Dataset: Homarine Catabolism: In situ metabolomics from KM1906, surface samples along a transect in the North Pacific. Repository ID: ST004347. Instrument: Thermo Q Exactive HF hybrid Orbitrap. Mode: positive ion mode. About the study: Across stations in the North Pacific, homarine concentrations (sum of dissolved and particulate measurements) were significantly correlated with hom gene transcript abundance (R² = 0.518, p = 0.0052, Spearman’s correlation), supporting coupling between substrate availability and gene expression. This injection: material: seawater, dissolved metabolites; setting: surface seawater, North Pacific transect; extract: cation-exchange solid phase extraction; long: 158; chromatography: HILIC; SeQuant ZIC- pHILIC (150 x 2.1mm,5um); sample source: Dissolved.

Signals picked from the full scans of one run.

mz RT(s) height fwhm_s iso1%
95.050 928 2.0e5 20 -
64.017 929 1.8e5 16 -
75.100 934 1.4e5 37 -
124.087 936 2.4e5 106 -
119.069 938 2.2e5 33 -
400.888 939 2.1e5 181 -
111.092 939 1.6e5 32 8
391.961 940 9.2e4 183 -
61.040 941 3.0e5 24 -
95.050 941 2.2e5 13 -
61.040 953 3.2e5 14 -
92.037 955 2.7e5 57 -
111.092 958 1.4e5 12 -
396.916 963 1.4e5 184 28
98.072 968 1.8e5 21 -
95.050 970 2.1e5 31 -
61.040 971 3.1e5 27 -
119.069 971 1.9e5 22 6
139.123 971 1.1e5 83 -
75.100 973 1.3e5 61 -
98.072 975 1.7e5 4 -
322.910 977 8.5e4 184 -
98.072 979 1.8e5 31 -
111.092 984 1.4e5 34 -
92.037 994 2.4e5 8 -
95.050 996 1.9e5 13 -
119.069 998 1.8e5 18 7
92.037 999 2.3e5 4 -
61.040 1005 3.1e5 37 -
119.069 1009 1.8e5 9 -
92.037 1015 2.2e5 19 -
75.056 1020 2.6e5 137 -
95.050 1020 2.5e5 17 -
123.041 1021 2.1e5 108 -
124.087 1021 2.0e5 11 -
278.903 1021 9.5e4 183 -
98.072 1024 1.8e5 20 -
64.017 1025 2.3e5 139 -
92.037 1026 2.3e5 48 -
61.040 1030 3.4e5 21 -
124.087 1030 2.1e5 29 -
95.050 1031 2.3e5 9 -
75.100 1033 1.3e5 8 -
95.050 1034 2.5e5 11 -
72.081 1035 2.2e5 51 -
112.062 1035 1.4e5 16 -
203.956 1040 8.4e4 150 -
128.954 1041 1.4e6 185 -
100.076 1041 2.2e5 236 -
98.072 1041 2.1e5 15 -
202.922 1041 1.3e5 181 -
88.076 1042 3.0e5 139 -
123.041 1042 2.1e5 26 -
162.929 1043 1.3e5 187 -
98.072 1044 1.8e5 10 -
119.069 1046 2.2e5 35 -
61.040 1047 3.2e5 11 -
96.958 1047 8.0e4 187 -
62.982 1048 3.5e5 187 -
97.992 1049 3.1e5 196 -
72.081 1049 2.2e5 32 -
95.050 1055 2.2e5 4 -
124.087 1056 2.1e5 17 -
168.946 1056 1.1e5 181 -
123.041 1057 2.1e5 23 -
234.918 1057 1.0e5 99 -
144.928 1058 1.2e5 184 -
61.040 1059 3.4e5 15 -
98.072 1065 1.8e5 9 -
306.852 1067 3.1e5 23 -
95.050 1067 2.2e5 7 -
347.879 1067 9.3e4 22 -
60.045 1068 1.1e5 261 -
382.889 1068 8.1e4 19 -
325.897 1069 2.4e5 21 -
307.946 1069 1.3e5 21 -
335.910 1070 1.4e5 17 -
284.870 1071 9.3e5 21 -
340.866 1071 1.3e5 21 -
362.848 1071 9.2e4 22 -
279.915 1072 4.2e5 19 -
360.906 1072 1.7e5 16 -
541.796 1072 1.3e5 15 -
497.832 1072 1.0e5 12 -
536.841 1072 1.0e5 13 -
514.859 1073 6.6e5 12 -
92.037 1073 2.2e5 43 -
776.739 1073 9.0e4 10 -
285.964 1073 8.5e4 16 -
257.933 1074 6.0e6 14 0
262.888 1074 2.0e6 19 -
274.959 1074 7.6e5 13 -
519.814 1074 4.9e5 12 -
546.752 1074 2.0e5 16 -
524.770 1075 2.6e5 14 -
303.915 1075 1.1e5 18 -
98.072 1079 2.1e5 23 -
95.050 1080 3.0e5 30 -
112.062 1080 2.2e5 15 -
75.100 1080 1.4e5 281 -
100.076 1081 2.3e5 23 -
328.834 1081 1.0e5 24 -
111.092 1089 1.3e5 310 -
396.916 1089 8.9e4 198 -
342.855 1102 1.9e5 13 -
386.818 1102 8.8e4 13 -
359.881 1102 8.6e4 11 -
337.899 1103 4.1e5 11 -
364.837 1103 1.8e5 12 -
354.926 1103 1.2e5 11 -
95.050 1108 2.6e5 8 -
61.040 1112 3.6e5 50 -
400.888 1115 1.5e5 236 -
92.037 1119 2.0e5 19 -
72.081 1125 2.5e5 22 -
60.045 1125 1.2e5 81 -
112.062 1126 2.4e5 16 -
100.076 1126 2.3e5 51 -
119.069 1131 2.4e5 99 -
123.041 1136 2.4e5 119 12
92.037 1137 2.0e5 43 -
64.017 1142 2.1e5 40 -
144.928 1148 1.4e5 95 -
61.040 1169 4.0e5 70 -
75.056 1174 2.7e5 157 -
100.076 1180 2.2e5 58 -
112.062 1181 1.8e5 12 -
119.069 1185 2.2e5 31 -
98.072 1189 2.1e5 65 -
61.040 1195 3.7e5 6 -
119.069 1203 2.3e5 22 -
72.081 1204 1.8e5 18 -
123.041 1209 2.3e5 16 -
100.076 1211 1.8e5 8 -
97.992 1213 3.5e5 192 -
75.056 1213 2.8e5 13 -
112.062 1220 1.4e5 17 -
100.076 1221 2.2e5 44 -
118.065 1231 3.4e6 784 7
137.984 1232 1.4e5 158 -
96.958 1234 1.1e5 234 -
119.069 1240 2.4e5 21 -
123.041 1240 2.4e5 82 -
137.984 1246 1.7e5 79 -
278.903 1247 1.0e5 234 -
142.948 1248 9.9e4 233 -
113.108 1249 3.4e5 383 -
98.072 1249 2.5e5 57 -
96.081 1250 8.3e4 118 -
100.076 1259 1.8e5 7 -
452.881 1259 8.9e4 187 -
259.148 1271 4.4e5 247 -
112.062 1271 1.3e5 16 -
124.087 1272 1.9e5 47 -
98.072 1273 2.3e5 15 -
97.992 1286 3.2e5 18 -
143.040 1296 1.3e5 171 -
97.992 1300 3.4e5 23 -
61.040 1303 4.6e5 121 -
136.950 1304 8.1e4 20 -
62.061 1312 2.8e5 15 -
112.062 1312 1.4e5 9 -
64.017 1313 2.9e5 82 -
186.944 1314 1.1e5 139 -
202.922 1314 2.8e5 186 -
62.982 1315 4.9e5 236 -
168.946 1315 2.8e5 74 -
144.928 1315 2.2e5 123 -
162.929 1315 2.0e5 233 -
268.893 1315 1.3e5 75 -
203.956 1315 1.2e5 232 -
164.930 1315 1.1e5 154 -
98.072 1318 3.0e7 3 5
85.077 1318 2.1e7 3 -
101.071 1318 6.3e6 3 -
112.087 1318 4.5e6 3 -
74.061 1318 1.8e6 4 -
140.082 1318 1.1e6 3 -
75.056 1318 1.1e6 3 -
73.077 1318 9.9e5 3 -
117.066 1318 6.7e5 3 -
72.081 1318 6.3e5 4 -
88.076 1318 6.3e5 253 -
60.045 1318 4.6e5 4 -
86.061 1318 3.5e5 4 -
84.045 1318 2.7e5 3 -
102.092 1318 2.2e5 4 -
80.050 1318 1.3e5 4 -
139.074 1318 9.4e4 4 -
